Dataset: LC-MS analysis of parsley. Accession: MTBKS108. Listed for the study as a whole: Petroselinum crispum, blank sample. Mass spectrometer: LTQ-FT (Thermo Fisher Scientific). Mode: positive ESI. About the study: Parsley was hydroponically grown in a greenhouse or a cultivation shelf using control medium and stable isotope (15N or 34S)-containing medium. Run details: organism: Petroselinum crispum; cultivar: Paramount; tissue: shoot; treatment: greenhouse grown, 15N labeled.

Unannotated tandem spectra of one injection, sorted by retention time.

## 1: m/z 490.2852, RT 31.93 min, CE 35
{"mz_values": [283.1389],
 "intensity_values": [100]}

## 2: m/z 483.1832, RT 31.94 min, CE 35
{"mz_values": [465.1465, 321.2726, 320.6606, 319.1695, 437.2300, 429.2569, 447.2472, 439.0413, 313.1508, 363.2672, 391.9440, 422.3890, 396.9755, 377.7475, 337.1844],
 "intensity_values": [100, 74, 34, 27, 12, 11, 10, 8, 7, 5, 5, 4, 4, 4, 4]}

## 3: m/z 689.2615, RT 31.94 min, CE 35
{"mz_values": [527.2102, 670.9469, 583.8223, 670.1683, 569.4862, 613.8789, 395.1757, 599.8663, 622.1174, 656.5009, 528.4037],
 "intensity_values": [100, 19, 12, 10, 8, 7, 7, 6, 6, 6, 5]}

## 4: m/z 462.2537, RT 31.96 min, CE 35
{"mz_values": [283.1455],
 "intensity_values": [100]}

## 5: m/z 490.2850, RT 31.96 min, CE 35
{"mz_values": [283.1357],
 "intensity_values": [100]}

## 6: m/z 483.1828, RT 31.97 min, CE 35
{"mz_values": [321.2070, 465.2729, 320.3663, 319.0532, 447.1651, 464.1560, 227.0251, 438.4161, 419.2792, 332.2847, 397.2230, 351.1820, 416.1061, 289.3438, 296.8920, 439.1132, 363.3109],
 "intensity_values": [100, 96, 20, 15, 14, 11, 7, 7, 6, 6, 6, 6, 5, 5, 5, 4, 4]}

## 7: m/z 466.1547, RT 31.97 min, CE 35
{"mz_values": [305.1510],
 "intensity_values": [100]}

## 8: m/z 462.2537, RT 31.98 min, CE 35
{"mz_values": [284.2490, 283.1209, 445.8043, 329.1747],
 "intensity_values": [100, 71, 8, 8]}

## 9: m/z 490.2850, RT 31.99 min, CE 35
{"mz_values": [283.1033],
 "intensity_values": [100]}

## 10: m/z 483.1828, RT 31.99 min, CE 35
{"mz_values": [321.2520, 465.3730, 464.7040, 303.0059, 319.9448, 447.1638, 337.0041, 446.0498, 242.2550, 351.1490],
 "intensity_values": [100, 40, 34, 12, 11, 8, 7, 7, 5, 5]}

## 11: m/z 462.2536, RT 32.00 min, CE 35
{"mz_values": [284.1295, 283.1728, 329.1924, 445.9293, 445.0979],
 "intensity_values": [100, 83, 10, 8, 5]}

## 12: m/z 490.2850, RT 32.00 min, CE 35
{"mz_values": [284.0893, 283.1324, 305.1971],
 "intensity_values": [100, 68, 4]}

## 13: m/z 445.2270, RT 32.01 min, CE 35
{"mz_values": [283.1508, 427.2746, 401.2925, 398.9614, 333.3114, 362.9907, 164.9588, 409.2870, 288.8995, 244.8122, 426.2798, 430.2003, 436.3104, 381.4413, 238.9661, 183.1227, 232.2118, 294.0430],
 "intensity_values": [100, 40, 12, 12, 10, 8, 8, 8, 7, 7, 7, 6, 6, 5, 5, 4, 4, 4]}

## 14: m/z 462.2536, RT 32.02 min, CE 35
{"mz_values": [284.2632, 283.2426, 329.1683, 445.8915, 445.1949],
 "intensity_values": [100, 98, 9, 7, 5]}

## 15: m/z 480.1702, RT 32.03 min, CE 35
{"mz_values": [444.5317, 462.0647, 319.2148, 318.2197, 426.9572, 233.1172, 462.9337, 349.3238, 409.1829, 282.0351, 428.9033, 400.3528, 347.9441, 214.8299, 406.8766, 286.2199, 325.0804, 356.2610],
 "intensity_values": [100, 26, 21, 20, 20, 10, 10, 8, 7, 7, 7, 7, 7, 6, 6, 6, 6, 5]}

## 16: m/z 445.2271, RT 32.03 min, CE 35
{"mz_values": [283.2097, 427.1405, 215.2427, 244.9930, 401.0952, 339.3018, 305.2653, 323.1220, 299.2601, 399.2853, 335.2891, 233.2027, 157.1241, 356.7401],
 "intensity_values": [100, 53, 13, 11, 8, 7, 7, 6, 5, 5, 5, 4, 4, 4]}

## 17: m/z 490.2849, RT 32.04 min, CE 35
{"mz_values": [284.1810, 283.1580, 305.1900],
 "intensity_values": [100, 76, 4]}

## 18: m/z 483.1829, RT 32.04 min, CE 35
{"mz_values": [322.2414, 321.1145, 338.1872, 466.5026, 404.2160, 451.0838, 446.8343, 320.0959, 475.3697, 304.1857, 379.1342, 443.2582, 445.3232],
 "intensity_values": [100, 44, 13, 13, 9, 8, 8, 7, 7, 6, 6, 5, 4]}

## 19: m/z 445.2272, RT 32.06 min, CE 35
{"mz_values": [283.1599, 427.2086, 399.0558, 257.0996, 428.3663, 408.9172, 244.8083, 215.2490, 430.3183],
 "intensity_values": [100, 53, 17, 13, 6, 5, 5, 5, 5]}

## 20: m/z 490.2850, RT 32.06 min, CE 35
{"mz_values": [284.2348, 283.1155],
 "intensity_values": [100, 65]}

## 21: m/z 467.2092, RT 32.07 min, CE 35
{"mz_values": [305.2081, 306.2611],
 "intensity_values": [100, 7]}

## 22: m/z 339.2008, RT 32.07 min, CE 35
{"mz_values": [321.0528, 158.9096, 177.0285, 141.1036, 310.8873, 123.0188, 307.2407, 293.2574, 295.2520, 303.2130, 267.0979, 208.8915, 275.1508, 233.0738, 162.9520],
 "intensity_values": [100, 55, 46, 12, 12, 9, 8, 8, 8, 7, 5, 5, 4, 4, 4]}

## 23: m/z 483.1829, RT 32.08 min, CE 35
{"mz_values": [322.2592, 321.1948, 466.4916, 465.8733, 364.1276, 336.2906, 408.3883, 474.7972, 363.2864, 402.9169, 462.2980, 411.9865, 449.1310, 448.4557, 389.8678, 394.3912, 411.1497, 307.9404],
 "intensity_values": [100, 44, 29, 19, 14, 12, 12, 10, 9, 8, 8, 7, 7, 7, 6, 5, 5, 4]}

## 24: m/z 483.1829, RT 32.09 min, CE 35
{"mz_values": [322.2579, 321.2269, 466.1332, 475.1108, 467.0352, 416.9151, 308.2920, 379.0717, 362.1752, 420.1527, 334.8858, 304.2127, 403.4638, 233.0517, 289.1394, 165.0630, 412.4256, 217.0297],
 "intensity_values": [100, 81, 44, 39, 19, 17, 15, 12, 10, 10, 10, 8, 7, 7, 7, 7, 7, 7]}

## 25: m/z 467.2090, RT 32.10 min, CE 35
{"mz_values": [305.2184, 306.1468],
 "intensity_values": [100, 7]}

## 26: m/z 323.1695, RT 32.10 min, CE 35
{"mz_values": [305.1737, 262.9226, 295.2360, 277.0533, 287.1161, 160.9465, 147.0491, 202.9794, 308.1484, 279.2134, 190.9532, 149.1176, 300.2372, 164.9802],
 "intensity_values": [100, 19, 19, 12, 9, 8, 6, 6, 5, 5, 5, 5, 5, 4]}

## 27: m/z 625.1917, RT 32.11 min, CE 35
{"mz_values": [463.0573, 301.1470, 211.0636, 607.1722, 283.0862],
 "intensity_values": [100, 92, 10, 7, 4]}

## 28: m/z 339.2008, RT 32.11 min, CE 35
{"mz_values": [321.1700, 176.9958, 159.0819, 303.1440, 141.0082, 295.2771, 293.0172, 307.1476, 282.9744, 297.1683, 267.1656, 189.1476, 261.2184, 311.0447, 233.1318],
 "intensity_values": [100, 52, 33, 15, 11, 10, 9, 9, 9, 8, 7, 6, 5, 5, 4]}

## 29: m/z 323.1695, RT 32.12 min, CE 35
{"mz_values": [305.1184, 287.1370, 263.0471, 295.3367, 203.0955, 183.0994, 234.9887, 277.2793, 291.1741, 279.0830, 303.1265, 149.0681, 308.2366],
 "intensity_values": [100, 17, 16, 12, 12, 10, 7, 6, 6, 6, 6, 5, 5]}

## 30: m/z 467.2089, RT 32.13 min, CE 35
{"mz_values": [305.1826, 306.2139],
 "intensity_values": [100, 7]}

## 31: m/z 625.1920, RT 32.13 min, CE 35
{"mz_values": [463.0854, 301.0771, 211.0669, 607.1224, 588.8989],
 "intensity_values": [100, 81, 9, 4, 4]}

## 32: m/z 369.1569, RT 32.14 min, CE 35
{"mz_values": [351.2031, 207.1201, 339.8677, 297.1573, 189.0968, 326.8646, 333.2121, 325.2062, 295.2113, 353.9619, 293.2254, 337.3356, 198.0940, 265.1224, 259.0741, 205.0958, 309.3290, 296.0330],
 "intensity_values": [100, 44, 42, 32, 32, 24, 23, 16, 15, 11, 10, 8, 8, 8, 8, 7, 7, 7]}

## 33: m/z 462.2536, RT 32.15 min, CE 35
{"mz_values": [285.2199, 283.1125, 284.1816, 330.2354, 446.4798, 447.1342],
 "intensity_values": [100, 77, 63, 6, 6, 5]}

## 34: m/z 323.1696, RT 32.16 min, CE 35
{"mz_values": [305.1830, 263.0525, 203.1859, 277.1890, 279.1892, 149.1297, 267.2587, 308.0361, 235.0081, 287.0947, 295.3263, 263.9678, 221.1150, 159.0469],
 "intensity_values": [100, 18, 10, 8, 8, 8, 7, 7, 7, 6, 6, 4, 4, 4]}

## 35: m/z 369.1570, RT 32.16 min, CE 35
{"mz_values": [351.1425, 326.9091, 325.2718, 206.9980, 341.3687, 203.0000, 340.7279, 189.1447, 333.1870, 347.3329, 359.8528, 339.3052, 267.2289, 330.8602, 335.9407, 307.3157, 321.2922, 133.0668],
 "intensity_values": [100, 30, 22, 18, 14, 13, 11, 9, 8, 8, 8, 6, 5, 5, 5, 4, 4, 4]}

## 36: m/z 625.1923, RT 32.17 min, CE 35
{"mz_values": [463.0341, 301.0781, 211.0507, 282.9661, 607.1115],
 "intensity_values": [100, 85, 7, 5, 5]}

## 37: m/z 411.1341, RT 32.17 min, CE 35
{"mz_values": [281.1855, 263.0573, 393.2019, 392.2448, 176.9577],
 "intensity_values": [100, 17, 14, 12, 5]}

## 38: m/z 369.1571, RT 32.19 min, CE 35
{"mz_values": [351.0818, 340.3817, 341.1754, 323.0313, 327.3894, 323.7606, 352.0777, 309.2135, 339.1932, 333.2049, 177.1160, 217.0797, 255.1260],
 "intensity_values": [100, 33, 12, 10, 9, 8, 7, 7, 7, 5, 4, 4, 4]}

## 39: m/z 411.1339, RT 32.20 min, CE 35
{"mz_values": [281.0356, 263.0307, 393.2016, 176.9518],
 "intensity_values": [100, 14, 6, 5]}

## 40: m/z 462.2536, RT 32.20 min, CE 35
{"mz_values": [285.1891, 284.1266, 283.1235, 447.0003, 330.1702, 446.2054],
 "intensity_values": [100, 60, 57, 12, 10, 5]}

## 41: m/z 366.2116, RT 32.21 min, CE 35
{"mz_values": [348.1121, 304.0736, 338.0894, 286.0498, 330.0258, 263.9788, 322.0588, 360.1153, 168.8417, 351.9944, 339.0635, 315.0010, 299.8559, 278.0275, 280.1475, 349.1294, 307.0092, 289.9743],
 "intensity_values": [100, 72, 63, 53, 43, 32, 32, 31, 26, 25, 25, 22, 19, 19, 18, 18, 15, 13]}

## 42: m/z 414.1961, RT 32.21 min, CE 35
{"mz_values": [284.0338, 396.0974, 384.3884, 213.1997, 369.8210, 287.3269, 377.4513, 254.9754, 395.4670, 301.3716, 283.1160, 324.2848, 259.1515, 266.1680, 261.3088, 305.1657, 404.7358, 323.1787],
 "intensity_values": [100, 46, 45, 44, 43, 41, 39, 35, 35, 31, 30, 27, 25, 21, 21, 20, 19, 19]}

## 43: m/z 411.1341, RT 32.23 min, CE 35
{"mz_values": [281.1353, 262.9643, 176.9772, 393.1745],
 "intensity_values": [100, 15, 6, 6]}

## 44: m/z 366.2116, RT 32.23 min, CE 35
{"mz_values": [304.0471, 348.2312, 330.2924, 311.1383, 234.1968, 337.0815, 338.3751, 351.0174, 263.0457, 264.1697, 154.0931, 231.1880, 300.8005, 265.2705, 321.3941, 283.2443, 306.7466, 300.1985],
 "intensity_values": [100, 75, 37, 27, 26, 22, 22, 17, 16, 16, 12, 11, 9, 9, 9, 8, 7, 7]}

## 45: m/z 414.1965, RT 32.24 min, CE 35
{"mz_values": [395.1809, 284.0359, 326.0784, 312.2134, 396.2200, 326.9612, 315.0962, 283.2306, 354.7397, 368.3986, 342.1469, 386.1714, 338.1740, 265.1403, 377.3348, 219.2224, 238.8810, 183.8586],
 "intensity_values": [100, 54, 49, 49, 46, 38, 27, 19, 19, 19, 18, 18, 17, 16, 16, 14, 14, 12]}

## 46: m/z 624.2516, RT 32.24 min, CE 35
{"mz_values": [233.0591, 588.7161, 570.4005, 571.1202, 394.8969, 283.1111, 251.0924, 409.0154, 606.2585, 587.9647, 300.0994, 568.8286, 311.1797, 462.4012, 424.8334, 412.8302, 281.0794, 390.8417],
 "intensity_values": [100, 96, 94, 38, 29, 29, 22, 15, 14, 13, 11, 9, 6, 5, 5, 4, 4, 4]}

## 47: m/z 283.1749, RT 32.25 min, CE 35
{"mz_values": [132.9951, 177.0677, 88.9711, 195.1473, 239.0717, 265.0798, 221.1089],
 "intensity_values": [100, 74, 52, 18, 17, 16, 11]}

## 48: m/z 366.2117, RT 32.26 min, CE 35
{"mz_values": [304.0824, 348.3601, 286.2509, 338.1812, 264.0686, 212.1223, 248.3008, 352.0974, 278.0839, 242.2500, 351.0996, 158.9883, 307.1102, 357.1904, 318.1862, 230.0150, 267.2887, 330.1931],
 "intensity_values": [100, 62, 20, 15, 13, 13, 13, 12, 12, 11, 10, 10, 8, 8, 7, 7, 7, 7]}

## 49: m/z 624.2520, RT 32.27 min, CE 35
{"mz_values": [570.7354, 588.7665, 233.0993, 587.9979, 283.2259, 394.7218, 251.1495, 408.9785, 312.2356, 552.5396, 569.5964, 311.2265, 461.4310, 605.4479],
 "intensity_values": [100, 95, 71, 27, 15, 15, 14, 7, 6, 6, 5, 5, 5, 4]}

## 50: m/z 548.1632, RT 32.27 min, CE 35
{"mz_values": [512.7735, 511.9902, 336.9009, 318.9273, 336.1757, 495.0207, 215.1046, 309.3060, 385.1702, 172.9816, 476.8871, 510.9138, 530.1402, 529.2064, 216.9764, 494.3494],
 "intensity_values": [100, 48, 33, 32, 18, 17, 13, 11, 9, 7, 7, 6, 6, 5, 4, 4]}

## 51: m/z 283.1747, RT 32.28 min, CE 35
{"mz_values": [132.9943, 177.0458, 88.9971, 195.0275, 239.1451, 265.0791, 221.0806],
 "intensity_values": [100, 81, 56, 21, 17, 17, 10]}

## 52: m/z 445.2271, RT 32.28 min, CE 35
{"mz_values": [284.2310, 428.2334, 215.9599, 436.8470, 427.5240, 408.8792, 437.7400, 249.1190, 296.2375, 325.9760, 402.2241, 429.0036, 340.3094, 240.1292, 431.9595, 411.2702, 218.2455, 401.4578],
 "intensity_values": [100, 65, 35, 26, 18, 11, 11, 10, 10, 10, 9, 8, 8, 8, 8, 7, 7, 7]}

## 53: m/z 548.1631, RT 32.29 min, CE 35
{"mz_values": [512.6596, 336.9014, 319.0497, 494.4133, 511.8585, 476.9449, 215.0884, 336.1508, 309.2497, 495.1470, 385.1533, 511.2338, 530.5031, 300.8759, 173.0300, 529.4738, 318.3575],
 "intensity_values": [100, 33, 21, 12, 11, 10, 9, 9, 9, 8, 8, 6, 6, 6, 5, 5, 4]}

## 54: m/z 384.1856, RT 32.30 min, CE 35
{"mz_values": [347.8867, 281.8584, 348.8192, 367.3027, 365.8024, 203.0928, 306.1460, 170.1924, 270.8438, 322.2707, 204.1743, 326.2028, 301.1915, 339.0200, 355.1394, 212.7983, 303.1649, 201.1396],
 "intensity_values": [100, 90, 80, 71, 65, 63, 59, 57, 52, 48, 48, 43, 38, 38, 38, 31, 24, 21]}

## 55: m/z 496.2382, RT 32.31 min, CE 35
{"mz_values": [334.2039, 478.2180, 330.1487, 473.7580, 317.2036, 486.9695, 478.9005, 378.2114, 329.1962, 419.2497, 381.4301, 291.1465, 473.0407, 358.1422, 165.1031, 365.2069, 377.1711, 364.3177],
 "intensity_values": [100, 87, 31, 21, 19, 18, 15, 15, 11, 11, 10, 9, 9, 9, 8, 8, 8, 8]}

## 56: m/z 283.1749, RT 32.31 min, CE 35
{"mz_values": [132.9915, 177.0709, 88.9768, 265.1354, 195.0469, 239.0950, 221.0999, 247.2080],
 "intensity_values": [100, 83, 55, 21, 18, 17, 8, 4]}

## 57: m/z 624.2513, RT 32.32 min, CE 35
{"mz_values": [570.7288, 233.0379, 588.8596, 588.0928, 394.9283, 569.7336, 312.2845, 283.2546, 462.1633, 251.1893, 408.9455, 281.1148, 282.0229, 607.1590, 605.9284, 552.3584],
 "intensity_values": [100, 85, 66, 32, 21, 19, 15, 12, 10, 9, 9, 9, 7, 6, 6, 5]}

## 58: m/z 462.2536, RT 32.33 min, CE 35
{"mz_values": [283.1224, 444.8514],
 "intensity_values": [100, 4]}

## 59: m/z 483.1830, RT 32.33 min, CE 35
{"mz_values": [321.1255, 334.1655, 465.2165, 333.2277, 473.5096, 335.1676, 464.3103, 439.1585, 303.2467, 353.1198, 347.2243, 364.6515],
 "intensity_values": [100, 55, 23, 23, 18, 17, 10, 10, 7, 6, 6, 5]}

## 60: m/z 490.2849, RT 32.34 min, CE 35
{"mz_values": [283.1521],
 "intensity_values": [100]}
